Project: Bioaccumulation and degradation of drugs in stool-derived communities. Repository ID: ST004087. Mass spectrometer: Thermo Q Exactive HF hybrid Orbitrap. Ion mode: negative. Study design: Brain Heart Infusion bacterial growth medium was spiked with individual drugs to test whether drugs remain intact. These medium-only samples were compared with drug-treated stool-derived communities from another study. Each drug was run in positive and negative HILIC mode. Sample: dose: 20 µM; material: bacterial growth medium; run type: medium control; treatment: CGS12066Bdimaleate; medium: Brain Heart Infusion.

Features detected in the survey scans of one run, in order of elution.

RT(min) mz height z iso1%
1.78 290.115 6.2e5 1 18
1.78 428.143 3.8e5 - -
1.78 336.120 2.4e5 - -
1.78 425.143 1.5e5 - -
1.78 349.076 1.5e5 - -
1.78 348.178 4.3e5 1 15
1.78 386.132 2.8e5 - -
1.78 102.948 2.1e5 - -
1.78 188.933 1.3e5 - -
1.79 356.122 4.8e5 - -
1.79 360.178 1.9e5 - -
1.79 453.211 1.7e5 - -
1.79 311.098 1.3e5 - -
1.80 162.042 3.9e5 - -
1.80 114.019 2.1e5 - -
1.80 338.110 1.9e5 - -
1.80 329.191 1.6e5 - -
1.80 404.183 1.5e5 - -
1.81 113.035 1.6e6 1 6
1.81 319.078 5.9e5 1 12
1.81 250.057 2.6e5 - -
1.81 204.051 2.2e5 - -
1.81 280.068 2.7e5 - -
1.81 184.074 2.1e5 - -
1.82 146.938 1.2e6 - -
1.82 186.113 1.0e6 1 11
1.82 224.114 6.6e5 1 8
1.82 165.078 6.3e5 - -
1.82 241.083 5.6e5 1 12
1.82 309.101 2.5e5 - -
1.82 102.948 2.3e5 - -
1.82 294.028 2.2e5 - -
1.82 312.167 2.0e5 - -
1.82 211.083 1.7e5 - -
1.82 282.156 1.6e5 - -
1.82 262.091 1.4e5 - -
1.82 198.077 1.3e5 - -
1.83 143.045 9.9e5 - -
1.83 350.143 2.3e5 - -
1.83 254.125 2.1e5 - -
1.83 263.088 1.5e5 - -
1.83 212.104 1.3e5 - -
1.83 424.209 1.3e5 - -
1.83 119.034 7.6e5 - -
1.83 245.078 5.6e5 1 10
1.83 197.056 2.1e5 - -
1.83 169.061 1.8e5 - -
1.83 133.023 1.7e5 - -
1.83 133.079 1.6e5 - -
1.84 184.061 6.9e5 1 9
1.84 313.114 4.5e5 - -
1.84 405.115 1.3e5 - -
1.85 255.072 5.5e5 1 12
1.85 99.044 3.7e5 - -
1.85 174.933 2.4e5 - -
1.85 426.244 2.3e5 - -
1.85 298.055 1.4e5 - -
1.86 745.358 7.6e5 1 44
1.86 275.039 3.4e5 - -
1.86 261.088 2.8e5 - -
1.86 245.114 2.7e5 - -
1.86 485.262 1.7e5 - -
1.86 494.201 1.5e5 - -
1.86 191.997 1.4e5 - -
1.86 215.049 3.3e5 - -
1.86 101.004 1.6e5 - -
1.86 154.062 1.6e5 - -
1.86 508.278 1.4e5 - -
1.87 89.024 1.3e6 - -
1.87 200.056 3.1e5 - -
1.88 389.157 6.4e5 1 23
1.88 229.119 4.5e5 - -
1.88 209.104 2.2e5 - -
1.88 229.065 1.3e5 - -
1.89 600.250 1.4e6 1 36
1.89 375.152 3.5e5 - -
1.89 273.146 2.4e5 - -
1.89 352.152 1.8e5 - -
1.89 455.167 1.7e5 - -
1.89 376.224 1.6e5 - -
1.89 311.081 1.3e5 - -
1.89 356.256 1.3e6 1 20
1.89 191.001 1.1e6 1 9
1.89 164.057 7.1e5 - -
1.89 389.097 6.1e5 1 17
1.89 426.150 5.7e5 - -
1.89 209.049 4.9e5 - -
1.89 519.210 4.0e5 1 28
1.89 551.215 4.0e5 1 47
1.89 348.133 3.6e5 1 23
1.89 295.091 2.4e5 - -
1.89 338.100 2.1e5 - -
1.89 173.002 1.3e5 - -
1.90 152.057 1.6e6 1 5
1.90 338.172 1.6e6 1 18
1.90 89.024 1.3e6 - -
1.90 231.044 9.7e5 1 10
1.90 124.062 9.0e5 - -
1.90 116.071 8.5e5 - -
1.90 588.269 6.0e5 1 34
1.90 152.002 2.1e5 - -
1.90 459.156 1.8e5 - -
1.90 419.113 1.7e5 - -
1.91 336.120 1.3e6 1 17
1.91 566.284 2.7e5 1 33
1.91 265.066 2.6e5 - -
1.91 124.040 2.5e5 - -
1.91 135.970 1.8e5 - -
1.91 514.199 1.7e5 - -
1.91 370.198 1.5e5 - -
1.91 323.106 1.4e5 - -
1.91 112.040 1.4e5 - -
1.91 186.077 1.4e5 - -
1.91 209.004 1.3e5 - -
1.91 373.103 1.3e5 - -
1.91 263.081 1.1e6 - -
1.91 361.162 9.6e5 1 19
1.91 427.137 6.7e5 1 23
1.91 61.987 5.8e5 - -
1.91 518.226 5.7e5 1 29
1.91 271.145 5.5e5 - -
1.91 441.199 4.1e5 - -
1.91 327.029 4.1e5 - -
1.91 373.034 3.7e5 - -
1.91 311.065 3.5e5 - -
1.91 245.086 2.9e5 - -
1.91 584.367 2.2e5 - -
1.91 402.152 1.8e5 - -
1.91 228.069 1.7e5 - -
1.91 351.093 1.7e5 - -
1.91 226.145 1.5e5 - -
1.91 328.115 1.4e5 - -
1.91 349.013 1.4e5 - -
1.92 228.101 7.8e5 - -
1.92 113.803 2.9e5 - -
1.92 505.267 2.8e5 - -
1.92 285.084 2.6e5 - -
1.92 477.197 2.2e5 - -
1.92 113.806 2.1e5 - -
1.92 325.081 1.9e5 - -
1.92 479.062 1.9e5 - -
1.92 204.070 1.6e5 - -
1.92 271.111 1.6e5 - -
1.92 430.183 1.6e5 - -
1.92 401.119 1.5e5 - -
1.92 305.021 1.4e5 - -
1.92 590.226 1.3e5 - -
1.92 262.120 1.3e5 - -
1.93 191.019 1.2e6 - -
1.93 265.019 1.1e6 - -
1.93 429.145 9.3e5 1 16
1.93 152.023 7.8e5 - -
1.93 157.036 7.4e5 - -
1.93 472.194 7.3e5 1 25
1.93 200.092 6.7e5 - -
1.93 353.068 5.9e5 - -
1.93 172.097 5.5e5 - -
1.93 175.024 4.4e5 - -
1.93 303.060 3.8e5 - -
1.93 132.056 3.6e5 - -
1.93 296.957 3.5e5 - -
1.93 108.019 2.9e5 - -
1.93 82.953 2.8e5 - -
1.93 185.056 2.6e5 - -
1.93 552.200 1.9e5 - -
1.93 303.120 1.9e5 - -
1.93 396.118 1.4e5 - -
1.93 152.986 1.2e6 - -
1.93 466.149 5.1e5 - -
1.93 265.077 3.7e5 - -
1.93 425.204 3.6e5 - -
1.93 404.183 2.4e5 - -
1.93 385.148 2.0e5 - -
1.93 194.012 1.8e5 - -
1.93 416.204 1.8e5 - -
1.93 264.084 1.7e5 - -
1.93 214.022 1.6e5 - -
1.93 180.033 1.6e5 - -
1.93 267.010 1.5e5 - -
1.93 498.290 1.4e5 - -
1.94 188.092 6.2e5 1 14
1.94 167.001 1.9e5 - -
1.95 116.071 8.4e5 - -
1.95 629.237 4.9e5 1 35
1.95 293.115 4.9e5 - -
1.95 429.200 3.6e5 1 31
1.95 315.081 3.1e5 - -
1.95 521.226 1.6e5 - -
1.95 263.058 1.5e5 - -
1.95 602.321 1.5e5 - -
1.96 201.088 1.2e6 1 11
1.96 227.044 5.8e5 - -
1.96 494.179 3.0e5 - -
1.96 572.273 2.4e5 - -
1.96 390.240 2.2e5 - -
1.96 226.083 1.5e5 - -
1.96 163.061 1.5e5 - -
1.96 426.236 1.4e5 - -
1.96 202.072 5.7e5 - -
1.96 174.040 4.1e5 - -
1.96 386.157 3.6e5 - -
1.96 570.352 2.9e5 1 25
1.96 252.948 2.5e5 - -
1.96 323.092 2.1e5 - -
1.96 173.071 2.1e5 - -
1.96 181.098 1.6e5 - -
1.97 131.034 2.7e5 - -
1.97 303.095 1.5e5 - -
1.97 237.161 1.4e5 - -
1.97 257.089 1.4e5 - -
1.98 154.980 4.1e5 - -
1.98 311.140 3.6e5 1 18
1.98 71.013 3.5e5 - -
1.98 290.071 3.4e5 - -
1.98 182.068 1.5e5 - -
1.98 381.152 1.4e5 - -
1.98 255.072 1.2e6 1 11
1.98 158.045 1.2e6 - -
1.98 225.061 1.2e6 1 8
1.98 338.110 9.0e5 1 13
1.98 313.114 8.3e5 - -
1.98 101.024 7.6e5 - -
1.98 113.024 5.0e5 - -
1.98 213.034 3.6e5 - -
1.98 219.077 3.2e5 - -
1.98 114.055 2.9e5 - -
1.98 522.304 2.6e5 - -
1.98 477.247 2.2e5 - -
1.98 296.100 2.1e5 - -
1.98 187.018 1.4e5 - -
1.99 94.980 1.2e6 - -
1.99 242.052 4.1e5 - -
1.99 456.233 3.8e5 1 23
1.99 378.217 2.8e5 - -
1.99 439.293 2.7e5 - -
1.99 143.034 2.3e5 - -
1.99 325.152 2.0e5 - -
1.99 393.098 1.8e5 - -
1.99 312.132 1.8e5 - -
1.99 275.059 1.8e5 - -
1.99 123.056 1.7e5 - -
1.99 269.088 1.4e5 - -
2.00 241.083 1.1e6 1 13
2.00 367.105 5.0e5 - -
2.00 285.113 4.4e5 - -
2.00 298.130 4.1e5 1 16
2.00 368.194 3.7e5 - -
2.00 363.129 2.9e5 - -
2.00 198.077 2.1e5 - -
2.00 250.133 2.0e5 - -
2.00 169.098 2.0e5 - -
2.00 275.071 1.9e5 - -
2.00 287.110 1.8e5 - -
2.00 149.045 1.8e5 - -
2.00 62.284 1.8e5 - -
2.00 98.035 1.7e5 - -
2.00 405.236 1.7e5 - -
2.00 62.283 1.7e5 - -
2.00 431.192 1.6e5 - -
2.00 271.130 1.6e5 - -
2.00 557.259 1.4e5 - -
2.00 349.060 1.3e5 - -
2.00 184.072 8.7e5 1 9
2.00 493.315 3.4e5 1 40
2.00 414.200 3.3e5 - -
2.00 530.239 2.8e5 - -
2.00 275.045 2.5e5 - -
2.00 388.209 2.5e5 - -
2.00 411.108 2.4e5 - -
2.00 198.088 2.3e5 - -
2.00 404.171 1.9e5 - -
2.00 271.145 1.9e5 - -
2.00 590.251 1.9e5 - -
2.00 315.011 1.7e5 - -
2.00 258.052 1.4e5 - -
2.00 399.225 1.4e5 - -
2.00 366.109 1.4e5 - -
2.01 61.987 5.5e5 - -
2.01 299.034 2.6e5 - -
2.01 248.023 2.3e5 - -
2.01 78.779 1.5e5 - -
2.02 625.303 4.2e5 1 31
2.03 306.157 8.5e5 1 12
2.03 279.148 3.7e5 - -
2.03 458.263 3.7e5 - -
2.03 354.141 3.0e5 1 19
2.03 244.169 2.8e5 - -
2.03 157.014 2.1e5 - -
2.03 78.781 1.3e5 - -
2.03 340.224 1.3e6 1 21
2.03 214.083 1.3e6 - -
2.03 75.008 7.3e5 - -
2.03 60.793 4.3e5 - -
2.03 60.792 4.0e5 - -
2.03 372.157 3.7e5 - -
2.03 343.096 3.3e5 - -
2.03 306.167 2.8e5 - -
2.03 397.209 2.8e5 - -
2.03 195.113 2.5e5 - -
2.03 690.384 2.4e5 1 47
2.03 311.159 2.1e5 - -
2.03 406.235 1.9e5 - -
2.03 199.181 1.8e5 - -
2.03 418.256 1.8e5 - -
2.03 450.236 1.6e5 - -
2.03 281.145 1.4e5 - -
2.03 333.029 1.4e5 - -
2.03 150.055 1.3e5 - -
2.04 316.167 7.6e5 - -
2.04 582.315 4.0e5 1 27
2.04 399.261 3.0e5 - -
2.04 289.104 1.6e5 - -
2.05 887.469 8.3e5 1 53
2.05 376.224 6.8e5 1 40
2.05 346.141 4.1e5 - -
2.05 247.039 4.0e5 - -
2.05 212.092 2.9e5 - -
2.05 558.258 1.5e5 - -
2.06 283.120 1.6e6 1 19
2.06 329.126 4.1e5 - -
2.06 390.167 3.0e5 - -
2.06 434.159 1.3e5 - -
2.06 266.115 5.3e5 1 15
2.06 235.120 4.8e5 - -
2.06 61.987 4.7e5 - -
2.06 216.930 2.6e5 - -
2.06 344.097 2.4e5 - -
2.07 226.862 1.2e6 - -
2.07 144.909 7.9e5 - -
2.07 192.077 7.0e5 1 10
2.07 75.008 5.5e5 - -
2.07 246.848 2.3e5 - -
2.07 439.139 2.1e5 - -
2.07 225.865 1.9e5 - -
2.07 413.277 1.8e5 - -
2.07 496.314 1.8e5 - -
2.07 125.024 1.5e5 - -
2.07 143.901 1.4e5 - -
2.07 146.904 1.3e5 - -
2.08 231.932 9.2e5 - -
2.08 306.157 3.9e5 - -
2.08 211.082 3.5e5 - -
2.08 80.964 3.2e5 - -
2.08 352.163 2.8e5 - -
2.08 523.124 2.4e5 - -
2.08 268.032 2.1e5 - -
2.08 373.069 1.6e6 1 14
2.08 467.080 1.0e6 1 20
2.08 267.092 1.0e6 1 13
2.08 634.326 9.3e5 1 34
2.08 322.072 7.5e5 1 11
2.08 165.076 6.3e5 - -
2.08 412.209 5.8e5 - -
2.08 240.099 5.2e5 - -
2.08 295.053 4.6e5 - -
2.08 421.137 3.2e5 1 23
2.08 575.203 2.9e5 1 31
2.08 332.114 2.3e5 - -
2.08 487.187 2.1e5 - -
2.08 358.083 1.8e5 - -
2.08 279.070 1.5e5 - -
2.08 297.050 1.5e5 - -
2.08 313.098 1.4e5 - -
2.09 519.159 1.3e6 1 27
2.09 173.056 1.2e6 1 7
2.09 113.035 8.4e5 - -
2.09 442.217 4.2e5 1 23
2.09 537.240 4.0e5 - -
2.09 391.149 3.3e5 - -
2.09 215.086 2.2e5 - -
2.09 763.372 1.9e5 1 49
2.09 145.991 1.8e5 - -
2.09 391.221 1.5e5 - -
2.10 316.167 1.2e6 1 20
2.10 143.045 4.2e5 - -
2.10 509.237 3.8e5 1 30
2.10 404.113 3.3e5 - -
2.10 364.201 2.4e5 - -
2.10 187.941 1.9e5 - -
2.10 588.308 1.7e5 - -
2.10 359.108 1.6e5 - -
2.10 191.001 1.5e5 - -
2.10 353.172 1.4e5 - -
2.11 375.120 2.7e5 - -
2.11 527.157 2.1e5 - -
2.11 539.267 1.9e5 - -
2.11 685.361 1.6e5 - -
2.11 441.236 1.0e6 1 24
2.11 493.188 2.7e5 - -
2.11 498.257 2.1e5 - -
2.12 245.114 1.1e6 - -
2.12 259.130 7.8e5 1 13
2.12 234.101 5.8e5 - -
2.12 61.987 5.6e5 - -
2.12 211.028 3.5e5 - -
2.12 153.066 3.5e5 - -
2.12 100.003 2.7e5 - -
2.12 392.220 2.5e5 - -
2.12 412.134 2.5e5 - -
2.12 281.125 2.4e5 - -
